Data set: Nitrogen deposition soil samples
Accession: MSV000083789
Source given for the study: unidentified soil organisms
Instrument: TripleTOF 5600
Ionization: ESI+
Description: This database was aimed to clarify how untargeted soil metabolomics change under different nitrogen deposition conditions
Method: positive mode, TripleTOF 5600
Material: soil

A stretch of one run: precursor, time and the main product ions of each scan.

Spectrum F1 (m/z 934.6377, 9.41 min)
219.1734:24|415.1747:195|471.2355:246|527.2958:256|563.2287:92|581.2370:171|583.3571:61|619.2786:140|619.3162:25|637.2913:182
637.3226:26|639.3858:27|639.4274:75|675.3511:175|693.3619:207|693.3975:50|731.4121:219|731.4459:38|749.4242:533|787.4539:23
787.4934:39|805.4854:110|843.5203:64|861.5090:22|899.6245:30|934.6375:999

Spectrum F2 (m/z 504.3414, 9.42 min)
81.0762:113|116.9682:363|134.9751:55|174.1296:155|195.0361:999|195.1241:87|469.3524:102

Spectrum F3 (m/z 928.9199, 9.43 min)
293.2841:67|310.3114:999|381.3797:49|382.3847:110|619.6084:495|646.6283:102

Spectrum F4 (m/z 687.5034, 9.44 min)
105.0715:12|279.1709:13|311.3121:20|339.2953:27|340.2869:22|377.3164:12|378.3003:33|385.3269:16|387.3413:33|387.3606:16
388.3381:14|415.3265:22|443.3209:8|461.3153:11|461.3368:31|494.3908:15|528.4166:20|533.4270:9|534.4047:31|534.4509:12
574.3703:12|574.4152:171|634.5212:15|651.5719:31|657.4761:25|669.5042:10|669.6094:69|687.4958:999

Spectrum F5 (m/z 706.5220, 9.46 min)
165.1265:48|289.2177:181|291.2347:178|307.2262:127|310.3033:59|339.2860:51|363.2477:92|365.2622:132|379.3529:44|386.3233:73
395.1727:52|396.1797:59|396.2106:44|397.1807:67|397.3506:63|427.3663:69|653.4547:129|653.4794:133|653.5068:71|670.5997:58
671.4839:999|671.5264:53|688.6341:59|689.3085:59|689.4796:108|689.5056:201|689.5345:68|706.5241:143

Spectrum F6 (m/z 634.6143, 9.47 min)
149.1367:50|275.2705:136|291.2280:82|293.2839:246|310.3104:999|325.3290:49|429.3792:42|599.4537:67

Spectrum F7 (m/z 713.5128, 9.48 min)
173.1385:56|282.2830:18|384.3250:31|401.3667:21|402.3605:43|429.3455:44|487.3870:12|600.4207:13|600.4535:52|659.5861:55
678.5526:14|695.6014:42|695.6394:133|696.5438:56|713.5176:999

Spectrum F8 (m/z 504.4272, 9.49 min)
81.0728:63|83.0882:64|97.1009:55|116.9685:149|121.1017:42|123.1212:42|135.1194:75|147.0408:71|177.0549:47|195.0353:440
234.9400:45|317.3090:42|335.3335:107|345.3206:185|363.3211:195|395.3499:274|437.3580:233|437.3773:49|455.3703:150|469.3845:999
504.4218:53

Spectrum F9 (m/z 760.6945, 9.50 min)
355.2862:108|367.3641:77|384.3268:516|401.3522:330|665.5933:999|683.6036:140|693.6058:116|701.6122:283|701.6407:122

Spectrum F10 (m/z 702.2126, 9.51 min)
266.9997:46|281.0514:44|341.0184:55|355.0710:117|371.1008:64|384.3264:143|385.3303:406|401.3538:108|402.3557:261|429.0872:68
445.1210:43|665.5908:78|666.5978:999|684.6099:188

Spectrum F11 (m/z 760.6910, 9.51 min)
384.3262:378|401.3526:299|665.5916:999|683.5795:48|683.6125:192|701.6064:686|702.6201:42|751.5943:69|751.6343:112|760.6935:69

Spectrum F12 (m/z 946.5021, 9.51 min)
125.0957:62|136.0767:51|384.3320:115|460.3239:232|460.3430:69|540.2579:999|540.2934:48|572.2982:84|703.3148:334|735.3369:120
893.6187:70|914.4587:178|914.4880:239|946.4985:324

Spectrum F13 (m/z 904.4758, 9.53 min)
157.0747:61|189.1046:43|388.2189:82|443.3094:70|460.3319:494|461.3292:41|462.3304:69|492.3647:42|515.2520:84|540.2501:66
540.2766:67|541.2648:151|542.2538:999|574.2778:89|607.3904:41|689.3207:573|721.3413:45|721.3689:45|872.4222:149|872.4508:310
872.4884:68|887.6639:58|904.4743:787

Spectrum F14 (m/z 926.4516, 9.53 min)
189.1017:50|443.3159:32|460.3272:155|541.2572:9|542.2529:76|542.2879:67|844.4813:11|844.5224:89|844.5655:78|846.5431:89
873.6016:23|891.5839:34|904.5870:69|926.4473:999

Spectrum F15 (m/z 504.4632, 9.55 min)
80.0532:67|81.0691:64|135.1162:42|377.3730:42|377.4004:56|451.4196:326|469.4224:999

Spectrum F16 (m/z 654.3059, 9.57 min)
86.0984:127|105.0693:130|109.0976:66|121.0651:99|133.0637:73|147.0836:96|163.0772:135|177.0579:197|177.0873:113|178.0590:99
179.0556:85|189.0952:116|189.1210:73|325.1382:95|449.3627:90|449.3840:101|538.4269:282|601.4414:143|601.4738:78|618.5205:79
618.5935:184|619.2576:105|619.4459:92|619.4715:158|619.4949:211|637.4750:160|637.5098:281|654.2992:999

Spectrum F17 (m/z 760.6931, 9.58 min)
355.2965:42|384.3223:372|401.3528:332|665.5933:999|683.6039:185|693.5956:82|701.6181:532|760.6833:61

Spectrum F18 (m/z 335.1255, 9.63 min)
83.0895:34|335.1290:999

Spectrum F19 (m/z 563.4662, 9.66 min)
173.0866:68|247.2401:68|282.2695:44|282.2858:102|298.3491:119|345.1534:48|471.4238:56|545.4229:40|545.4625:121|545.4905:61
546.2606:71|550.6198:999|550.6506:187

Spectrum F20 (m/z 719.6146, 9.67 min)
384.3258:166|385.3292:241|401.3520:130|402.3552:201|665.6002:45|666.5994:999|684.6096:220|702.6205:483

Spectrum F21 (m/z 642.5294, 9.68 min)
71.0904:96|83.0876:78|95.0844:83|105.0694:44|111.0857:60|147.1174:103|149.1023:104|195.1335:119|227.1290:707|229.1962:43
251.2024:90|265.2540:46|311.2729:602|313.2795:503|325.2348:205|589.4466:138|589.4783:999|589.5093:483|606.5346:560|607.4825:385
607.5073:701|624.5568:746|642.5333:504

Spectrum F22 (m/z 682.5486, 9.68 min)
100.1130:43|364.3597:43|365.3618:65|381.3850:64|382.3885:267|646.6332:999|664.6405:239|665.5179:103

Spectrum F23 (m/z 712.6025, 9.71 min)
191.1733:50|260.2334:44|394.3281:54|422.3578:55|425.3383:56|439.3577:57|446.3778:76|456.2723:58|641.5793:68|645.6409:160
645.6840:91|658.5508:104|659.5503:345|676.5981:445|677.5804:47|681.6344:235|694.5045:143|694.5999:999|695.6374:47|708.5979:48
708.6411:72

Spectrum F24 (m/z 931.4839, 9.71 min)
165.1230:74|461.3459:123|493.3535:85|601.4183:47|609.4167:189|619.5036:95|647.6110:49|647.6433:340|878.4273:170|896.4307:999
896.4759:114|896.4956:229|896.6450:286|907.5944:230|907.6497:115|931.4916:613

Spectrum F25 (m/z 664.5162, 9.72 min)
69.0745:40|80.0501:49|81.0736:87|83.0884:83|121.0996:40|125.0939:41|136.1237:57|199.1345:68|253.1460:58|275.1970:181
313.2719:64|337.2644:111|337.2810:200|365.2280:69|367.2442:254|381.3951:95|491.3642:107|602.4354:119|611.4785:240|629.4746:999
646.5169:62|646.6354:123|647.4798:308|664.5256:328

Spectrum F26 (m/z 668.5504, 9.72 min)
93.0720:105|95.0886:194|121.1011:120|123.1153:80|125.0971:41|163.1515:93|227.1236:109|277.2111:121|337.2743:67|339.2932:634
351.2431:136|353.2976:136|385.3123:71|386.3319:142|411.3220:220|449.3715:230|615.5113:985|623.5107:362|633.5005:999|633.5336:274
650.5779:693|651.4933:185|651.5492:92

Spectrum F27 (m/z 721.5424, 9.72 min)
67.0575:41|380.3098:130|385.3295:236|386.3438:184|387.3376:105|401.3669:121|402.3573:94|403.3628:128|404.3689:101|407.3356:41
666.6063:86|667.5981:138|668.6144:999|686.5842:105|686.6194:79|686.6356:53|703.5050:71|704.6161:168|704.6387:151|704.6855:89
721.5367:233

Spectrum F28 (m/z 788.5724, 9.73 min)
125.0963:136|184.0819:41|205.2024:43|412.3611:246|701.6107:161|701.6406:161|717.5519:325|721.5858:692|721.6249:163|725.5687:163
735.5404:617|753.5205:999|788.5690:510

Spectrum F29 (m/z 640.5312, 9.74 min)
81.0683:13|95.0822:28|107.0829:44|111.1192:15|133.0838:33|159.1150:71|177.1253:19|201.1636:20|279.2324:95|297.3133:24
313.2806:100|465.3638:61|507.4147:32|587.4590:155|587.5026:34|605.4792:261|605.5093:35|605.5615:105|622.5450:141|623.5136:318
640.5283:999

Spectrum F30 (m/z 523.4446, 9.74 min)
57.0711:244|71.0850:55|198.2191:999|312.3304:628

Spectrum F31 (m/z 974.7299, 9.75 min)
143.1075:44|167.1427:94|189.1670:100|217.2004:81|257.1698:58|267.1972:283|347.2520:68|589.5293:177|679.5344:95|711.5302:73
711.5509:146|711.5710:242|711.5832:49|755.6611:250|773.7154:304|877.6893:999|885.6786:271|903.6509:384|921.6398:221|921.6978:166
939.7308:168|974.7370:598

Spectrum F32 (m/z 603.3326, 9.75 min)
107.0864:51|121.1004:54|135.1216:57|189.1598:41|219.2018:66|243.2096:261|261.2247:207|297.1088:68|327.1241:54|339.1243:235
341.0989:91|343.1197:836|365.1045:273|365.1370:75|367.1288:76|413.1496:40|415.3559:60|487.2011:44|503.2228:66|503.2362:133
557.3103:163|557.3355:117|567.3048:71|567.4579:47|585.3141:999|586.4186:119|586.4510:72

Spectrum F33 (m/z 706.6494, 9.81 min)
121.0655:134|123.1178:42|135.1151:44|147.0819:53|149.1343:46|163.1496:103|177.1699:67|217.1584:83|261.2533:121|303.2993:65
303.3143:43|311.2278:66|321.3076:135|338.3430:337|395.1855:211|395.3332:999|688.5483:172|706.6411:50

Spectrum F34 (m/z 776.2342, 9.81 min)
73.0475:62|147.0666:79|207.0289:52|221.0846:44|223.0630:153|267.0029:194|281.0528:484|297.0810:155|326.9619:49|341.0175:379
355.0696:999|371.1018:826|389.1093:51|415.0472:60|429.0869:506|445.1203:572|503.1067:308|504.1045:53|519.1426:98|665.6001:53
723.5726:43|741.1985:163|776.2286:391

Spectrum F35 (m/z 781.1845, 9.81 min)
207.0335:76|223.0613:31|266.9954:73|268.9857:27|281.0450:41|281.0658:21|285.0164:28|299.0755:14|338.3477:15|341.0082:30
341.0330:8|343.0130:8|344.0261:45|355.0636:96|355.0797:58|356.0627:23|357.0713:35|358.0619:23|372.0987:32|374.1054:24
375.0908:16|376.0968:24|666.4786:42|723.5902:132|745.5657:45|746.5869:22|763.6274:34|781.1857:999

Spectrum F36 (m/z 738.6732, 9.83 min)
86.0973:104|227.1751:45|245.1873:188|312.3262:682|409.3407:60|421.3760:110|427.3563:999|449.3386:41|449.3727:126|467.3841:40
580.4758:109|693.5497:348|703.5579:108|721.5877:67

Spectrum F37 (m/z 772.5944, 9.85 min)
80.0499:48|86.0992:76|227.1740:43|245.1857:370|407.3658:51|421.3855:136|449.3726:255|467.3852:55|467.3949:41|552.4524:59
580.4653:99|580.4951:46|591.5134:62|693.5443:999|694.5469:125|737.5977:52|755.5355:122

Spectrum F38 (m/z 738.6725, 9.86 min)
86.0986:107|199.1827:53|227.1782:61|245.1865:338|312.3279:999|358.2642:43|409.3359:71|421.3783:77|427.3002:67|427.3572:958
449.3763:290|477.3895:50|562.4644:70|580.4684:246|693.5421:272|693.5685:216|694.5569:43|703.5311:68|703.5753:57|721.5516:58

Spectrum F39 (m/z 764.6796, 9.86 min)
312.3290:55|338.3419:399|409.3520:41|427.3589:999|435.2845:46|453.3796:50|585.4492:91|719.5761:80|729.5645:55|746.6313:77
747.5040:94

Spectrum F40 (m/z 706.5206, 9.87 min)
79.0534:123|83.0883:126|109.1024:324|133.0856:318|135.1129:241|191.1441:191|389.3504:545|395.3277:137|427.3570:999|566.2202:164

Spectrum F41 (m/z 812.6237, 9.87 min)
337.2773:19|338.3416:117|465.2425:46|586.5399:51|615.5103:105|706.5795:84|706.6527:112|759.6105:131|777.6422:29|794.6531:60
812.6144:999

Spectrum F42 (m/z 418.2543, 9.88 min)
46.0705:344|80.0543:88|83.0490:90|101.0619:298|111.0434:518|129.0561:205|129.0649:112|183.0983:45|191.1047:159|201.1130:999
255.1603:105|401.2228:822|418.2548:370

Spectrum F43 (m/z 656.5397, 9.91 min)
57.0725:108|69.0715:118|80.0511:170|81.0703:321|95.0848:139|105.0714:122|115.0711:153|123.1192:158|237.2221:73|289.2136:727
291.2259:405|307.2266:999|309.2327:961|367.2541:182|561.4673:900|603.4901:876|620.5803:473|638.5513:900|638.5923:120

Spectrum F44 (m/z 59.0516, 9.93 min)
41.0414:98|42.0128:95|43.0208:999|44.0260:47|53.0034:84|59.0536:103

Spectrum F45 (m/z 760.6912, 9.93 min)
384.3249:239|401.3536:313|665.5946:999|683.6118:247|701.6110:543|707.5450:79|725.5878:80

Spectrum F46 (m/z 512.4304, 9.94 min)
67.0549:41|80.0499:248|95.0814:25|97.1000:75|101.0596:101|138.0906:148|156.1000:95|459.4256:108|494.4197:336|512.4233:999

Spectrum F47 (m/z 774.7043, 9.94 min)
74.0991:206|117.0718:65|181.1213:81|195.1145:56|196.1694:56|213.1605:87|277.2236:100|300.2255:104|355.3058:226|384.3216:824
384.3320:999|401.3442:439|401.3807:200|411.3344:81|411.3817:122|429.3746:186|429.3828:124|665.5640:77|665.5913:873|665.6143:102
693.6045:421|693.6520:369|701.6045:503|701.6459:500|721.5411:322|729.6516:486|739.5350:54|757.6126:55

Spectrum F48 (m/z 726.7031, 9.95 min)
133.1015:41|381.3897:106|609.3571:58|645.6271:999|645.6765:48|663.5098:49|663.6041:73|663.6281:103|663.6526:103|681.6348:418
681.6587:271|690.6028:86|691.5972:50|708.5723:50|708.6287:126|709.5781:50

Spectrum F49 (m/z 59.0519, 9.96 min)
41.0411:55|42.0151:173|43.0203:999

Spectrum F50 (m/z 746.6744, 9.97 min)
384.3256:386|401.3519:352|665.5945:999|683.6085:181|693.6334:51|701.6169:457

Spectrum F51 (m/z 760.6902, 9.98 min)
384.3259:227|401.3516:317|665.5944:999|683.6043:214|701.6156:411|702.6119:42|723.5925:494|760.6899:112
